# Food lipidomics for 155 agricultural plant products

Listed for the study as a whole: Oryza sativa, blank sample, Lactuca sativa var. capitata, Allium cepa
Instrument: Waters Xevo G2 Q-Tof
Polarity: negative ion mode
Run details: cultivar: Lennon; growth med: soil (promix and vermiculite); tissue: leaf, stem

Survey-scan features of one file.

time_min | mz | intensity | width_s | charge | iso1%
13.78 | 106.0411 | 3.0e2 | 3 | - | -
13.78 | 324.7127 | 2.0e2 | 2 | - | -
13.79 | 322.7197 | 3.4e2 | 8 | - | -
13.80 | 206.9745 | 2.7e2 | 2 | - | -
13.80 | 143.8641 | 2.1e2 | 3 | - | -
13.80 | 252.9923 | 2.0e2 | 2 | - | -
13.81 | 142.8809 | 2.9e2 | 1 | - | -
13.81 | 276.7403 | 2.7e2 | 4 | - | -
13.82 | 132.8680 | 4.4e2 | 7 | - | -
13.82 | 278.7380 | 1.9e2 | 3 | - | -
13.82 | 195.8116 | 5.8e2 | 8 | - | -
13.82 | 123.0565 | 2.6e2 | 3 | - | -
13.82 | 130.0379 | 2.0e2 | 1 | - | -
13.83 | 148.0493 | 3.2e2 | 2 | - | -
13.84 | 107.0234 | 2.2e2 | 5 | - | -
13.84 | 669.4503 | 2.0e2 | 2 | - | -
13.84 | 219.8460 | 7.1e2 | 7 | - | -
13.85 | 243.9004 | 3.6e2 | 3 | - | -
13.85 | 121.0412 | 2.5e2 | 3 | - | -
13.85 | 221.8447 | 4.3e2 | 4 | - | -
13.85 | 136.8640 | 2.7e2 | 2 | - | -
13.85 | 206.9727 | 2.7e2 | 2 | - | -
13.86 | 257.8208 | 4.7e2 | 1 | - | -
13.86 | 134.0335 | 2.8e2 | 2 | - | -
13.86 | 322.7177 | 2.7e2 | 2 | - | -
13.87 | 132.8642 | 4.9e2 | 2 | - | -
13.87 | 210.9523 | 2.9e2 | 2 | - | -
13.87 | 253.0033 | 2.1e2 | 3 | - | -
13.88 | 178.9746 | 3.0e2 | 3 | - | -
13.88 | 180.9242 | 3.8e2 | 4 | - | -
13.88 | 669.4565 | 3.2e2 | 3 | - | -
13.89 | 162.8379 | 4.5e2 | 3 | - | -
13.89 | 132.8679 | 3.2e2 | 3 | - | -
13.90 | 160.8392 | 3.8e2 | 2 | - | -
13.90 | 189.8593 | 3.1e2 | 4 | - | -
13.90 | 130.0385 | 2.1e2 | 3 | - | -
13.90 | 210.9509 | 4.1e2 | 2 | - | -
13.90 | 144.8835 | 3.2e2 | 2 | - | -
13.90 | 141.8679 | 2.8e2 | 3 | - | -
13.90 | 124.0504 | 2.5e2 | 2 | - | -
13.90 | 187.8615 | 3.0e2 | 4 | - | -
13.91 | 162.8421 | 2.2e2 | 5 | - | -
13.92 | 255.8188 | 3.1e2 | 3 | - | -
13.92 | 206.9767 | 2.0e2 | 2 | - | -
13.92 | 195.8100 | 5.8e2 | 2 | - | -
13.92 | 107.0260 | 2.5e2 | 2 | - | -
13.93 | 320.7171 | 3.6e2 | 3 | - | -
13.93 | 122.0374 | 2.1e2 | 2 | - | -
13.94 | 142.8814 | 2.4e2 | 2 | - | -
13.94 | 137.0125 | 2.2e2 | 2 | - | -
13.94 | 144.8783 | 2.2e2 | 3 | - | -
13.95 | 134.0355 | 1.9e2 | 2 | - | -
13.95 | 136.8602 | 2.9e2 | 4 | - | -
13.96 | 134.8632 | 3.5e2 | 4 | - | -
13.96 | 187.8601 | 2.8e2 | 2 | - | -
13.96 | 219.8435 | 6.0e2 | 3 | - | -
13.96 | 320.7116 | 4.1e2 | 2 | - | -
13.97 | 184.9501 | 3.0e2 | 2 | - | -
13.97 | 134.8677 | 4.5e2 | 8 | - | -
13.97 | 142.8806 | 2.0e2 | 1 | - | -
13.98 | 322.7235 | 2.4e2 | 2 | - | -
14.00 | 109.0392 | 7.0e2 | 3 | - | -
14.00 | 132.8669 | 3.9e2 | 7 | - | -
14.00 | 137.0076 | 2.6e2 | 2 | - | -
14.00 | 199.8058 | 4.0e2 | 2 | - | -
14.00 | 189.8568 | 4.0e2 | 3 | - | -
14.01 | 123.0542 | 4.3e2 | 2 | - | -
14.01 | 107.0249 | 3.2e2 | 2 | - | -
14.01 | 197.8094 | 7.1e2 | 13 | - | -
14.01 | 180.9205 | 3.5e2 | 2 | - | -
14.01 | 276.7392 | 2.5e2 | 1 | - | -
14.02 | 109.0425 | 5.1e2 | 1 | - | -
14.02 | 160.8437 | 3.7e2 | 7 | - | -
14.02 | 210.9531 | 4.0e2 | 1 | - | -
14.02 | 142.8857 | 2.4e2 | 2 | - | -
14.02 | 428.6328 | 2.2e2 | 1 | - | -
14.03 | 121.0405 | 2.3e2 | 4 | - | -
14.03 | 257.8235 | 2.1e2 | 4 | - | -
14.03 | 199.8057 | 4.6e2 | 5 | - | -
14.03 | 189.8616 | 2.7e2 | 2 | - | -
14.04 | 136.8642 | 2.0e2 | 3 | - | -
14.04 | 322.7123 | 2.0e2 | 2 | - | -
14.05 | 168.8860 | 2.6e2 | 3 | - | -
14.06 | 221.8425 | 5.9e2 | 3 | - | -
14.06 | 189.8564 | 2.1e2 | 2 | - | -
14.06 | 136.0458 | 2.9e2 | 1 | - | -
14.06 | 148.0522 | 2.7e2 | 3 | - | -
14.06 | 125.8705 | 2.4e2 | 3 | - | -
14.06 | 174.9579 | 2.0e2 | 3 | - | -
14.06 | 180.8397 | 6.9e2 | 4 | - | -
14.06 | 143.8664 | 2.8e2 | 2 | - | -
14.06 | 178.9772 | 2.6e2 | 4 | - | -
14.06 | 322.7172 | 2.4e2 | 2 | - | -
14.07 | 144.8819 | 2.9e2 | 2 | - | -
14.07 | 303.9357 | 2.2e2 | 4 | - | -
14.08 | 210.9537 | 4.0e2 | 3 | - | -
14.08 | 134.8678 | 3.1e2 | 5 | - | -
14.09 | 257.8161 | 3.9e2 | 3 | - | -
14.09 | 341.0491 | 2.8e2 | 3 | - | -
14.09 | 189.8584 | 2.9e2 | 1 | - | -
14.09 | 106.0388 | 2.1e2 | 5 | - | -
14.10 | 195.8115 | 5.3e2 | 5 | - | -
14.10 | 187.8630 | 6.2e2 | 1 | - | -
14.10 | 322.7125 | 3.2e2 | 3 | - | -
14.10 | 160.0511 | 3.1e2 | 1 | - | -
14.10 | 255.8169 | 2.1e2 | 2 | - | -
14.10 | 107.0226 | 1.9e2 | 3 | - | -
14.11 | 695.4690 | 2.2e2 | 2 | - | -
14.11 | 132.8696 | 2.4e2 | 3 | - | -
14.13 | 261.8915 | 2.4e2 | 3 | - | -
14.13 | 121.0381 | 4.3e2 | 1 | - | -
14.13 | 255.8262 | 4.2e2 | 3 | - | -
14.14 | 197.8093 | 6.9e2 | 6 | - | -
14.14 | 210.9515 | 2.8e2 | 2 | - | -
14.14 | 214.8774 | 2.2e2 | 3 | - | -
14.14 | 206.9692 | 2.3e2 | 3 | - | -
14.15 | 178.9786 | 2.2e2 | 2 | - | -
14.15 | 146.0409 | 3.7e2 | 1 | - | -
14.15 | 257.8221 | 3.5e2 | 3 | - | -
14.15 | 144.8831 | 2.3e2 | 2 | - | -
14.15 | 182.9213 | 2.3e2 | 2 | - | -
14.16 | 195.8138 | 5.0e2 | 4 | - | -
14.16 | 199.8078 | 2.7e2 | 6 | - | -
14.17 | 134.8684 | 4.7e2 | 4 | - | -
14.18 | 136.8628 | 4.8e2 | 2 | - | -
14.18 | 137.0103 | 3.4e2 | 6 | - | -
14.18 | 168.8870 | 2.9e2 | 2 | - | -
14.18 | 132.8715 | 2.6e2 | 1 | - | -
14.19 | 210.9505 | 4.2e2 | 2 | - | -
14.19 | 206.9657 | 3.3e2 | 2 | - | -
14.19 | 180.9208 | 2.5e2 | 5 | - | -
14.20 | 210.9469 | 3.4e2 | 3 | - | -
14.20 | 160.8429 | 3.3e2 | 2 | - | -
14.21 | 341.0488 | 3.7e2 | 1 | - | -
14.21 | 199.8043 | 3.6e2 | 4 | - | -
14.21 | 178.9783 | 2.4e2 | 2 | - | -
14.21 | 255.8223 | 4.0e2 | 2 | - | -
14.21 | 136.0525 | 2.7e2 | 1 | - | -
14.22 | 142.8833 | 4.6e2 | 2 | - | -
14.22 | 243.8959 | 3.1e2 | 2 | - | -
14.22 | 164.8368 | 2.1e2 | 2 | - | -
14.22 | 143.8676 | 2.7e2 | 1 | - | -
14.23 | 144.8813 | 3.4e2 | 3 | - | -
14.23 | 182.9236 | 2.1e2 | 3 | - | -
14.23 | 199.8080 | 3.7e2 | 3 | - | -
14.24 | 189.8599 | 3.0e2 | 5 | - | -
14.24 | 256.9575 | 1.9e2 | 2 | - | -
14.25 | 257.8206 | 3.6e2 | 3 | - | -
14.25 | 134.8643 | 2.8e2 | 2 | - | -
14.25 | 180.9247 | 2.2e2 | 3 | - | -
14.26 | 322.7171 | 3.2e2 | 8 | - | -
14.26 | 132.8666 | 2.3e2 | 2 | - | -
14.26 | 109.0404 | 5.8e2 | 2 | - | -
14.27 | 199.8064 | 3.7e2 | 3 | - | -
14.27 | 134.8683 | 2.4e2 | 2 | - | -
14.27 | 221.8439 | 6.0e2 | 8 | - | -
14.28 | 180.8399 | 7.2e2 | 8 | - | -
14.28 | 206.9708 | 3.7e2 | 2 | - | -
14.28 | 197.8096 | 7.0e2 | 5 | - | -
14.28 | 100.9341 | 2.3e2 | 4 | - | -
14.29 | 257.8231 | 2.0e2 | 2 | - | -
14.29 | 263.8919 | 2.0e2 | 2 | - | -
14.29 | 303.9407 | 2.4e2 | 2 | - | -
14.29 | 137.0115 | 2.2e2 | 2 | - | -
14.30 | 255.8213 | 4.4e2 | 4 | - | -
14.30 | 124.0485 | 2.1e2 | 2 | - | -
14.31 | 168.8823 | 2.2e2 | 2 | - | -
14.32 | 261.8942 | 2.0e2 | 3 | - | -
14.32 | 121.0371 | 2.0e2 | 3 | - | -
14.32 | 107.0270 | 1.9e2 | 3 | - | -
14.32 | 187.8641 | 4.5e2 | 1 | - | -
14.32 | 134.0364 | 2.4e2 | 2 | - | -
14.33 | 195.8115 | 5.7e2 | 4 | - | -
14.34 | 257.8222 | 2.7e2 | 2 | - | -
14.34 | 132.8674 | 2.5e2 | 6 | - | -
14.34 | 144.8794 | 2.4e2 | 4 | - | -
14.34 | 178.9735 | 2.0e2 | 3 | - | -
14.35 | 257.8183 | 6.1e2 | 2 | - | -
14.35 | 141.8740 | 3.0e2 | 2 | - | -
14.35 | 255.8215 | 5.1e2 | 2 | - | -
14.35 | 221.8451 | 4.7e2 | 1 | - | -
14.35 | 261.8923 | 3.2e2 | 3 | - | -
14.35 | 324.7180 | 2.1e2 | 2 | - | -
14.36 | 168.8836 | 2.2e2 | 2 | - | -
14.36 | 164.8359 | 2.1e2 | 2 | - | -
14.37 | 199.8048 | 4.4e2 | 5 | - | -
14.37 | 137.0094 | 2.3e2 | 2 | - | -
14.37 | 320.7235 | 4.4e2 | 2 | - | -
14.37 | 160.8427 | 2.6e2 | 2 | - | -
14.37 | 182.9538 | 2.3e2 | 2 | - | -
14.38 | 100.9343 | 2.1e2 | 4 | - | -
14.38 | 255.8196 | 3.3e2 | 3 | - | -
14.38 | 322.7146 | 2.4e2 | 2 | - | -
14.39 | 210.9488 | 4.9e2 | 3 | - | -
14.39 | 136.8641 | 2.5e2 | 2 | - | -
14.40 | 168.8862 | 2.3e2 | 2 | - | -
14.40 | 121.0400 | 2.1e2 | 3 | - | -
14.40 | 257.8237 | 4.2e2 | 2 | - | -
14.40 | 324.7142 | 3.3e2 | 1 | - | -
14.40 | 107.0252 | 2.2e2 | 2 | - | -
